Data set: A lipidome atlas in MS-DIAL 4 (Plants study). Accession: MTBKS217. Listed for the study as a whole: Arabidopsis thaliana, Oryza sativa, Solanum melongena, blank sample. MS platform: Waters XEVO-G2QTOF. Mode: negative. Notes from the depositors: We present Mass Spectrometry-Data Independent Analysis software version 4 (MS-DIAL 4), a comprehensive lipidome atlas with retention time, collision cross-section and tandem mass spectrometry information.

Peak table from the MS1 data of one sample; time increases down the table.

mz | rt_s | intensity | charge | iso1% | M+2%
693.4637 | 351 | 4.9e2 | - | - | -
886.6489 | 351 | 4.7e2 | - | - | -
106.0410 | 351 | 4.4e2 | - | - | -
1066.6959 | 351 | 3.0e2 | - | - | -
150.0673 | 351 | 2.6e2 | - | - | -
136.0506 | 351 | 4.8e2 | - | - | -
693.4518 | 351 | 3.4e2 | - | - | -
885.6636 | 352 | 5.4e2 | - | - | -
101.9336 | 352 | 4.2e2 | - | - | -
137.0093 | 352 | 3.6e2 | - | - | -
670.4631 | 352 | 2.6e2 | - | - | -
884.6399 | 352 | 6.3e2 | - | - | -
1003.7512 | 352 | 5.1e2 | - | - | -
873.6209 | 352 | 5.8e2 | - | - | -
801.6205 | 352 | 4.7e2 | - | - | -
142.8839 | 352 | 4.5e2 | - | - | -
1080.7444 | 352 | 4.1e2 | - | - | -
162.8945 | 352 | 3.4e2 | - | - | -
826.5715 | 352 | 3.1e2 | - | - | -
814.5646 | 352 | 3.1e2 | - | - | -
856.6247 | 352 | 6.1e2 | - | - | -
933.6048 | 352 | 4.0e2 | - | - | -
951.5224 | 352 | 3.9e2 | - | - | -
694.4574 | 352 | 2.9e2 | - | - | -
180.8370 | 353 | 6.5e2 | - | - | -
669.4514 | 353 | 4.7e2 | - | - | -
485.2838 | 353 | 4.4e2 | - | - | -
768.6685 | 353 | 2.5e2 | - | - | -
148.0543 | 354 | 4.2e2 | - | - | -
142.8799 | 354 | 2.8e2 | - | - | -
814.5780 | 354 | 2.8e2 | - | - | -
123.0541 | 354 | 2.7e2 | - | - | -
224.8945 | 354 | 2.5e2 | - | - | -
112.9836 | 354 | 2.4e2 | - | - | -
120.0565 | 354 | 2.4e2 | - | - | -
821.6106 | 355 | 5.1e2 | - | - | -
698.6300 | 355 | 3.9e2 | - | - | -
721.6086 | 355 | 3.8e2 | - | - | -
796.6335 | 355 | 3.7e2 | - | - | -
802.5775 | 355 | 2.8e2 | - | - | -
102.9328 | 355 | 2.4e2 | - | - | -
563.5093 | 356 | 5.5e2 | - | - | -
910.6221 | 356 | 3.9e2 | - | - | -
896.6582 | 356 | 3.8e2 | - | - | -
902.7074 | 356 | 3.7e2 | - | - | -
971.6338 | 356 | 3.5e2 | 1 | 91 | -
940.5597 | 356 | 2.8e2 | - | - | -
767.6796 | 357 | 6.1e2 | - | - | -
887.6598 | 357 | 3.4e2 | - | - | -
920.7003 | 357 | 2.8e2 | - | - | -
812.5743 | 357 | 5.1e2 | - | - | -
822.6076 | 357 | 4.5e2 | - | - | -
733.6112 | 359 | 7.7e2 | - | - | -
890.6785 | 359 | 5.2e2 | - | - | -
125.0362 | 359 | 4.1e2 | - | - | -
724.6512 | 359 | 3.9e2 | - | - | -
782.6405 | 359 | 2.7e2 | - | - | -
779.6512 | 360 | 7.6e2 | - | - | -
778.6673 | 360 | 6.4e2 | - | - | -
1087.7551 | 360 | 5.7e2 | 1 | 72 | 19
808.6266 | 360 | 5.2e2 | - | - | -
1523.2774 | 360 | 3.3e2 | - | - | -
891.6690 | 360 | 3.1e2 | - | - | -
107.0242 | 361 | 2.9e2 | - | - | -
926.6625 | 361 | 2.6e2 | - | - | -
921.7055 | 361 | 2.6e2 | - | - | -
231.9312 | 362 | 4.4e2 | - | - | -
978.7622 | 362 | 4.2e2 | - | - | -
134.0354 | 362 | 3.6e2 | - | - | -
927.5582 | 362 | 3.2e2 | 1 | 49 | -
926.5725 | 363 | 4.5e2 | - | - | -
187.9421 | 363 | 2.9e2 | - | - | -
974.5815 | 363 | 2.9e2 | - | - | -
127.0507 | 363 | 2.8e2 | - | - | -
743.6605 | 364 | 5.3e2 | - | - | -
124.0509 | 364 | 4.7e2 | - | - | -
924.6159 | 364 | 4.0e2 | 1 | 64 | -
930.7243 | 365 | 6.8e2 | - | - | -
1029.7762 | 365 | 4.6e2 | - | - | -
909.6189 | 365 | 3.8e2 | - | - | -
734.6319 | 365 | 2.9e2 | - | - | -
849.6253 | 366 | 7.1e2 | 1 | 56 | -
903.7102 | 366 | 2.6e2 | - | - | -
939.5607 | 366 | 2.6e2 | - | - | -
1076.7429 | 368 | 2.7e2 | - | - | -
1075.7593 | 368 | 4.7e2 | - | - | -
732.6287 | 368 | 3.2e2 | - | - | -
937.5436 | 370 | 7.0e2 | - | - | -
904.6917 | 370 | 3.7e2 | - | - | -
1053.7588 | 370 | 3.0e2 | - | - | -
671.4691 | 370 | 6.2e2 | 1 | 52 | -
938.5650 | 370 | 4.6e2 | - | - | -
669.4584 | 370 | 4.0e2 | - | - | -
1009.7427 | 370 | 3.7e2 | - | - | -
693.4600 | 370 | 3.1e2 | - | - | -
743.6639 | 371 | 4.4e2 | - | - | -
898.6698 | 371 | 3.1e2 | - | - | -
759.6476 | 371 | 3.0e2 | - | - | -
106.0384 | 372 | 2.8e2 | - | - | -
794.6715 | 373 | 6.7e2 | - | - | -
